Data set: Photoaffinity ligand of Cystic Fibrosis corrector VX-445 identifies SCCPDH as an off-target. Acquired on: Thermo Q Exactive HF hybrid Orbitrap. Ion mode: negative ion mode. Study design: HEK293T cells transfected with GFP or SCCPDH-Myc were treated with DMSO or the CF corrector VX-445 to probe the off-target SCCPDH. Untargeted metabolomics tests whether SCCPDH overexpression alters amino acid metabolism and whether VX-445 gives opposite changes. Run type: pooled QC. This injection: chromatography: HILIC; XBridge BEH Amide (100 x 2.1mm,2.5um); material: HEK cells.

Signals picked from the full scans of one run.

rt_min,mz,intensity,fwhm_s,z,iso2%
4.46,155.865,1.1e5,14,-,-
4.46,162.830,5.9e4,15,-,-
4.46,168.836,5.5e4,16,-,-
4.46,317.830,5.0e4,19,-,-
4.46,349.013,4.8e4,17,-,-
4.46,340.683,4.7e4,10,-,-
4.46,177.913,4.5e4,18,-,-
4.46,288.908,4.3e4,10,-,-
4.46,173.842,3.8e4,12,-,-
4.46,188.981,2.8e4,16,-,-
4.46,130.888,2.8e4,9,-,-
4.46,145.014,2.7e4,6,-,-
4.48,258.819,1.8e5,16,1,-
4.48,168.832,1.5e5,16,1,-
4.48,132.946,1.2e5,14,-,-
4.48,78.959,1.2e5,15,-,-
4.48,261.813,1.1e5,16,-,-
4.48,129.019,9.6e4,10,-,-
4.48,285.000,6.6e4,17,-,-
4.48,117.019,3.9e4,13,-,-
4.48,302.991,3.5e4,17,-,-
4.48,160.879,2.5e4,13,-,-
4.48,493.012,2.5e4,13,-,-
4.48,485.006,2.5e4,7,-,-
4.51,70.946,9.2e4,16,-,-
4.51,72.943,7.5e4,10,-,-
4.51,134.943,7.1e4,13,-,-
4.51,223.900,5.2e4,18,-,-
4.51,297.869,3.3e4,22,-,-
4.51,211.874,3.2e4,17,-,-
4.51,223.839,2.7e4,17,-,-
4.53,116.003,1.9e5,7,-,-
4.53,127.869,1.7e5,5,-,-
4.53,179.840,1.4e5,5,-,-
4.53,118.000,1.3e5,7,-,-
4.53,181.837,1.3e5,6,-,-
4.53,209.833,1.2e5,5,-,-
4.53,200.805,9.9e4,20,-,-
4.53,203.799,7.8e4,19,-,-
4.53,197.038,6.2e4,5,-,-
4.53,199.035,5.8e4,5,-,-
4.53,280.070,5.6e4,5,-,-
4.53,150.886,5.1e4,6,-,-
4.53,152.002,5.0e4,12,-,-
4.53,152.883,4.9e4,7,-,-
4.53,256.994,4.8e4,5,-,-
4.53,213.889,4.0e4,5,-,-
4.53,195.800,3.9e4,7,-,-
4.53,199.794,2.7e4,7,-,-
4.53,263.889,2.5e4,9,-,-
4.60,119.946,2.5e4,6,-,-
4.61,180.899,2.7e4,4,-,-
4.61,170.870,2.4e4,6,-,-
4.62,126.880,3.6e4,5,-,-
4.62,187.861,1.1e5,5,-,-
4.62,141.867,4.4e4,5,-,-
4.62,189.858,8.0e4,5,-,-
4.62,143.864,2.8e4,5,-,-
4.63,106.041,1.2e5,1,-,-
4.63,102.957,3.4e4,7,-,-
4.65,267.997,4.2e4,6,-,-
4.65,146.938,5.4e4,46,-,-
4.65,124.991,2.6e4,10,-,-
4.65,106.041,4.8e4,1,-,-
4.65,421.084,3.4e4,4,-,-
4.66,210.038,5.6e4,7,-,-
4.66,348.898,2.6e4,3,-,-
4.67,246.015,4.7e4,6,-,-
4.67,278.026,3.7e4,5,-,-
4.67,277.952,3.6e4,4,-,-
4.67,287.982,2.6e4,5,-,-
4.67,256.044,3.6e4,6,-,-
4.67,399.102,4.2e4,4,-,-
4.68,128.035,1.6e5,3,-,-
4.69,170.045,6.1e4,7,-,-
4.69,102.056,2.8e4,7,-,-
4.70,182.991,3.7e4,5,-,-
4.70,71.014,3.1e4,6,-,-
4.70,282.979,2.8e4,6,-,-
4.70,190.060,2.5e4,6,-,-
4.70,144.066,9.7e4,6,-,-
4.76,106.041,9.0e4,1,-,-
4.77,271.062,1.4e5,10,1,-
4.77,597.305,6.5e4,5,-,-
4.78,264.060,6.1e4,10,-,-
4.78,142.050,3.3e4,5,-,-
4.78,172.112,2.4e4,2,-,-
4.79,267.010,5.7e4,18,-,-
4.79,337.029,3.4e4,19,-,-
4.79,266.057,2.4e4,9,-,-
4.80,369.035,2.4e4,20,-,-
4.80,274.089,2.0e5,10,1,-
4.80,285.001,5.8e4,21,-,-
4.80,399.009,4.2e4,24,-,-
4.80,299.016,4.2e4,19,-,-
4.80,82.954,4.1e4,13,-,-
4.80,413.025,2.9e4,22,-,-
4.80,616.327,2.9e4,6,-,-
4.80,205.095,2.6e4,8,-,-
4.81,351.007,7.5e4,12,-,-
